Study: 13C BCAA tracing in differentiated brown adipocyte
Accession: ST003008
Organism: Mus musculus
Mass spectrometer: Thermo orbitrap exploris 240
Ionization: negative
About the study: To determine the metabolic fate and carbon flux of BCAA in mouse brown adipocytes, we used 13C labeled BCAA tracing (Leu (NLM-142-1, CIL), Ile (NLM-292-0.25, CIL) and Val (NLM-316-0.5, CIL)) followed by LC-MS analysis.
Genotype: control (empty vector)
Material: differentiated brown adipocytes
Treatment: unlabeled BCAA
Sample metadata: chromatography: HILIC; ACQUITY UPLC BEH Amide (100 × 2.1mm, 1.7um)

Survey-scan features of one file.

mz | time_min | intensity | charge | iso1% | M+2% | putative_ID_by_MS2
202.0788 | 0.31 | 8.2e6 | 1 | 14 | - |
116.9286 | 0.53 | 2.3e6 | - | - | - |
293.1795 | 0.53 | 2.3e6 | 1 | 14 | - |
255.2330 | 0.54 | 1.9e7 | 1 | 17 | 1 |
283.2644 | 0.54 | 1.4e7 | 1 | 21 | 1 |
265.1480 | 0.54 | 1.2e7 | 1 | 13 | 4 | C12H26O4S [M-H]-
141.0170 | 0.54 | 4.4e6 | - | - | - |
337.1329 | 0.54 | 3.9e6 | 1 | 15 | 4 |
351.2203 | 0.54 | 3.4e6 | 1 | 14 | 15 |
155.0018 | 0.54 | 3.1e6 | 1 | 4 | - | C3H7O5S-
146.9660 | 0.54 | 3.0e6 | - | - | - |
89.0244 | 0.54 | 2.9e6 | - | - | - | C3H5O3-
379.2517 | 0.54 | 2.7e6 | 1 | 18 | - |
397.2262 | 0.54 | 2.5e6 | 1 | 22 | 3 |
473.2825 | 0.54 | 2.3e6 | 1 | 27 | - |
353.1998 | 0.54 | 2.1e6 | 1 | 15 | - |
227.9973 | 0.54 | 2.0e6 | 1 | 9 | - |
309.1744 | 0.54 | 1.7e6 | 1 | 13 | - |
187.0070 | 0.54 | 1.6e6 | 1 | 8 | - |
172.9913 | 0.54 | 1.4e6 | 1 | 7 | - |
250.1449 | 0.54 | 6.7e6 | 1 | 14 | - |
204.9464 | 0.54 | 1.7e6 | 1 | 8 | 63 |
339.1993 | 0.54 | 2.9e7 | 1 | 20 | 4 |
116.9286 | 0.54 | 2.0e6 | - | - | - |
407.1870 | 0.54 | 1.7e6 | 1 | 26 | - |
441.2525 | 0.54 | 1.5e6 | 1 | 25 | - |
325.1844 | 0.55 | 8.6e7 | 1 | 19 | 4 |
212.0023 | 0.55 | 1.6e6 | - | - | - |
311.1688 | 0.56 | 8.3e7 | 1 | 18 | 4 | C17H27O3S-
272.1195 | 0.56 | 2.2e6 | 2 | 23 | - |
281.0596 | 0.56 | 1.6e6 | 2 | 28 | - |
393.1714 | 0.56 | 1.5e6 | 1 | 23 | - | C19H30NaO5S-
297.1531 | 0.58 | 4.7e7 | 1 | 17 | 4 | C16H25O3S-
203.0822 | 0.58 | 3.8e7 | - | - | - |
287.1430 | 0.58 | 2.7e6 | 2 | 33 | - |
280.1351 | 0.59 | 2.0e6 | 2 | 27 | - |
273.1273 | 0.61 | 3.6e7 | 2 | 25 | - |
339.2325 | 0.61 | 2.6e7 | 1 | 24 | - |
165.0409 | 0.61 | 9.7e6 | - | - | - |
242.0130 | 0.61 | 7.5e6 | 1 | 12 | 4 | C9H8NO5S-
777.4085 | 0.61 | 4.4e6 | 1 | 42 | - |
761.4136 | 0.61 | 3.8e6 | 1 | 54 | - |
274.1253 | 0.61 | 3.0e6 | - | - | - |
155.0018 | 0.61 | 2.8e6 | - | - | - | C3H7O5S-
359.0624 | 0.61 | 2.2e6 | - | - | - |
774.4339 | 0.61 | 1.8e6 | - | - | - |
203.0021 | 0.61 | 1.7e6 | - | - | - | C7H7O5S-
734.3949 | 0.61 | 1.6e6 | 1 | 48 | - |
547.2619 | 0.61 | 1.6e6 | - | - | - |
750.3894 | 0.61 | 1.5e6 | - | - | - |
497.0766 | 0.61 | 1.4e6 | - | - | - |
313.0787 | 0.62 | 2.4e7 | - | - | - |
314.0777 | 0.62 | 4.1e6 | - | - | - |
233.1548 | 0.62 | 3.9e6 | - | - | - |
205.1598 | 0.62 | 3.5e6 | - | - | - |
315.0756 | 0.62 | 3.4e6 | - | - | - |
253.0389 | 0.62 | 2.0e6 | - | - | - |
373.0449 | 0.62 | 1.8e6 | 1 | 21 | - |
189.0558 | 0.62 | 1.7e6 | - | - | - |
91.0221 | 0.62 | 1.7e6 | - | - | - |
202.0788 | 0.63 | 2.6e8 | - | - | - |
170.9855 | 0.63 | 1.2e8 | 1 | 7 | 33 |
239.0598 | 0.63 | 7.0e7 | 1 | 6 | 9 |
223.0284 | 0.63 | 1.5e7 | 1 | 4 | 9 |
240.0594 | 0.63 | 1.0e7 | 1 | 8 | 7 |
355.2275 | 0.63 | 2.7e6 | 1 | 23 | - |
211.1340 | 0.63 | 2.2e6 | - | - | - |
423.0577 | 0.63 | 2.2e6 | - | - | - |
224.0281 | 0.63 | 2.1e6 | - | - | - |
266.1196 | 0.63 | 1.3e6 | - | - | - |
434.2660 | 0.65 | 2.8e7 | 1 | 25 | - |
374.2445 | 0.65 | 1.8e7 | - | - | - |
437.2405 | 0.65 | 1.6e7 | - | - | - |
158.0612 | 0.65 | 9.6e6 | 1 | 11 | - | Indole-3-acetaldehyde, C10H9NO [M-H]-
112.9881 | 0.65 | 7.0e6 | 1 | 4 | 1 | C4HO4-
410.2215 | 0.65 | 4.6e6 | - | - | - |
195.0776 | 0.65 | 2.5e6 | - | - | - | C9H11N2O3-
481.2022 | 0.65 | 2.2e6 | - | - | - |
359.0472 | 0.65 | 1.7e6 | - | - | - |
259.1116 | 0.66 | 2.9e6 | 2 | 22 | - |
297.0474 | 0.66 | 2.8e6 | - | - | - |
389.2906 | 0.66 | 1.9e6 | - | - | - |
82.9541 | 0.66 | 1.4e6 | - | - | - |
246.0079 | 0.68 | 5.0e6 | 1 | 9 | - | C8H8NO6S-
473.2181 | 0.69 | 4.7e7 | 1 | 29 | - |
165.0409 | 0.69 | 2.8e7 | 1 | 4 | 7 |
239.1290 | 0.69 | 1.2e7 | - | - | - | C13H19O4-
225.0621 | 0.69 | 1.2e7 | - | - | - |
227.1079 | 0.69 | 1.1e7 | - | - | - | C15H15O2-
119.9761 | 0.69 | 3.6e6 | 1 | 2 | 4 | C2H2NO3S-
166.0405 | 0.69 | 2.7e6 | - | - | - |
195.1391 | 0.69 | 1.7e6 | - | - | - |
151.0401 | 0.71 | 4.6e6 | - | - | - |
185.1547 | 0.71 | 4.1e6 | - | - | - |
121.0296 | 0.71 | 2.9e6 | - | - | - |
135.0452 | 0.71 | 2.9e6 | - | - | - |
373.0449 | 0.71 | 1.3e6 | - | - | - |
255.2330 | 0.72 | 9.5e7 | 1 | 17 | - | C16H31O2-
283.2644 | 0.72 | 3.2e7 | 1 | 19 | - |
171.1391 | 0.72 | 2.8e7 | - | - | - |
281.2488 | 0.72 | 1.7e7 | - | - | - |
199.1705 | 0.72 | 6.9e6 | - | - | - |
253.2175 | 0.72 | 6.5e6 | - | - | - |
299.0266 | 0.72 | 6.0e6 | - | - | - |
490.3024 | 0.72 | 4.4e6 | - | - | - |
351.2197 | 0.72 | 4.1e6 | 1 | 11 | - |
241.2174 | 0.72 | 3.5e6 | - | - | - |
225.0077 | 0.72 | 2.9e6 | - | - | - |
80.9652 | 0.72 | 2.1e6 | - | - | - |
241.0391 | 0.72 | 2.0e6 | - | - | - |
337.2363 | 0.72 | 2.0e6 | 1 | 27 | - |
213.1860 | 0.72 | 1.9e6 | - | - | - |
379.2520 | 0.72 | 1.5e6 | - | - | - |
241.1447 | 0.72 | 1.3e6 | - | - | - |
269.2488 | 0.72 | 1.3e6 | - | - | - |
141.0170 | 0.74 | 5.3e6 | - | - | - |
293.1760 | 0.74 | 3.4e6 | 1 | 17 | - |
110.9758 | 0.74 | 2.1e6 | - | - | - |
182.0459 | 0.75 | 1.1e7 | 1 | 9 | - |
146.9660 | 0.75 | 9.8e6 | - | - | - |
231.9436 | 0.75 | 1.9e6 | - | - | - |
209.9491 | 0.75 | 1.4e6 | 1 | 11 | - |
316.9213 | 0.75 | 1.4e6 | - | - | - |
244.8973 | 0.75 | 1.4e6 | - | - | - |
157.1234 | 0.78 | 9.0e6 | 1 | 10 | - | C9H17O2-
129.0556 | 0.78 | 1.9e6 | - | - | - |
204.9812 | 0.79 | 8.7e6 | 1 | 6 | 4 | C6H5O6S-
163.0400 | 0.79 | 1.7e6 | 1 | 10 | - |
202.9673 | 0.82 | 6.3e6 | 1 | 8 | 63 | C8H5Cl2O2-
112.9879 | 0.83 | 4.5e6 | 1 | 5 | - | C4HO4-
146.9660 | 0.86 | 3.1e6 | - | - | - |
129.0557 | 0.88 | 1.4e8 | 1 | 7 | - | C6H9O3-
146.9660 | 0.91 | 3.4e6 | - | - | - |
211.0588 | 0.91 | 3.2e6 | 1 | 10 | - |
214.0334 | 0.92 | 2.5e6 | 1 | 6 | - |
199.1705 | 0.92 | 1.4e6 | 1 | 13 | - |
115.0038 | 0.92 | 1.4e6 | - | - | - | C4H3O4-
143.1078 | 0.95 | 2.6e6 | 1 | 8 | - |
129.0530 | 0.95 | 1.7e6 | - | - | - |
112.9881 | 0.96 | 4.3e6 | - | - | - | C4HO4-
155.0018 | 0.96 | 1.7e6 | - | - | - | C3H7O5S-
129.0558 | 0.98 | 2.9e8 | 1 | 0 | 1 | C6H9O3-
130.0591 | 0.98 | 2.0e7 | 1 | 9 | 1 |
281.1008 | 0.98 | 5.0e6 | 1 | 14 | - |
146.9660 | 0.99 | 3.2e6 | - | - | - |
157.1234 | 1.01 | 4.7e6 | 1 | 9 | - | C9H17O2-
146.9660 | 1.01 | 3.4e6 | - | - | - |
129.0558 | 1.04 | 2.2e8 | - | - | - | C6H9O3-
340.9961 | 1.04 | 2.5e6 | 1 | 13 | 56 |
122.9759 | 1.05 | 1.1e7 | - | - | - | C2H3O4S-
144.9618 | 1.05 | 8.5e6 | - | - | - |
353.0485 | 1.11 | 9.3e6 | 1 | 21 | 4 |
146.9589 | 1.11 | 8.1e6 | - | - | - |
146.9660 | 1.11 | 3.1e6 | - | - | - |
273.9294 | 1.12 | 2.0e6 | 1 | 8 | 61 |
270.9549 | 1.12 | 1.8e6 | - | - | - |
202.0726 | 1.12 | 1.7e6 | - | - | - |
188.9460 | 1.12 | 1.3e6 | - | - | - |
402.8892 | 1.14 | 4.0e6 | 1 | 16 | 49 |
378.9102 | 1.14 | 2.0e6 | 1 | 15 | - |
202.0788 | 1.15 | 2.3e8 | 1 | 14 | - |
188.9516 | 1.15 | 1.8e8 | 1 | 7 | 66 | C7H3Cl2O2-
192.9457 | 1.15 | 2.0e7 | 1 | 8 | 1 |
144.9618 | 1.15 | 1.4e7 | 1 | 6 | - |
400.8922 | 1.15 | 3.2e6 | - | - | - |
380.9073 | 1.15 | 2.7e6 | 1 | 18 | 51 |
148.9559 | 1.15 | 1.4e6 | - | - | - |
80.9168 | 1.17 | 6.4e6 | - | - | - |
78.9189 | 1.18 | 1.1e7 | - | - | - |
202.0850 | 1.18 | 1.8e6 | - | - | - |
235.0824 | 1.18 | 1.7e6 | 1 | 12 | - | C9H15O7-
188.9574 | 1.18 | 1.3e6 | - | - | - |
80.9169 | 1.20 | 1.3e7 | - | - | - |
112.9879 | 1.20 | 2.8e6 | - | - | - |
202.0739 | 1.20 | 1.4e6 | - | - | - |
115.0401 | 1.23 | 6.2e7 | 1 | 7 | - | C5H7O3-
78.9189 | 1.23 | 1.3e7 | - | - | - |
249.1133 | 1.23 | 1.3e6 | 1 | 18 | - | C14H17O4-
129.0586 | 1.24 | 1.5e6 | - | - | - |
80.9169 | 1.27 | 5.6e6 | - | - | - |
129.0558 | 1.29 | 1.8e8 | - | - | - | C6H9O3-
115.0401 | 1.29 | 9.3e7 | 1 | 6 | - | C5H7O3-
80.9168 | 1.30 | 4.0e6 | - | - | - |
146.9660 | 1.30 | 3.0e6 | - | - | - |
112.9881 | 1.30 | 2.6e6 | - | - | - |
276.1454 | 1.31 | 3.3e6 | - | - | - |
281.1008 | 1.34 | 1.4e6 | 1 | 14 | - |
129.0558 | 1.36 | 1.8e8 | 1 | 7 | - | C6H9O3-
116.0436 | 1.36 | 4.4e6 | - | - | - |
211.0588 | 1.36 | 1.5e6 | 1 | 12 | - |
146.9588 | 1.40 | 2.3e6 | - | - | - |
141.0170 | 1.40 | 1.5e6 | - | - | - |
122.9758 | 1.42 | 2.6e7 | 1 | 2 | 5 | C2H3O4S-
223.0824 | 1.43 | 7.1e6 | 1 | 9 | - | C8H15O7-
115.0401 | 1.44 | 1.0e8 | - | - | - | C5H7O3-
202.9673 | 1.44 | 2.6e6 | 1 | 8 | 64 | C8H5Cl2O2-
141.0170 | 1.44 | 1.4e6 | - | - | - |
101.0608 | 1.46 | 2.0e6 | 1 | 8 | - | C5H9O2-
207.9534 | 1.47 | 1.8e6 | - | - | - |
115.0401 | 1.52 | 1.0e8 | 1 | 6 | 1 | C5H7O3-
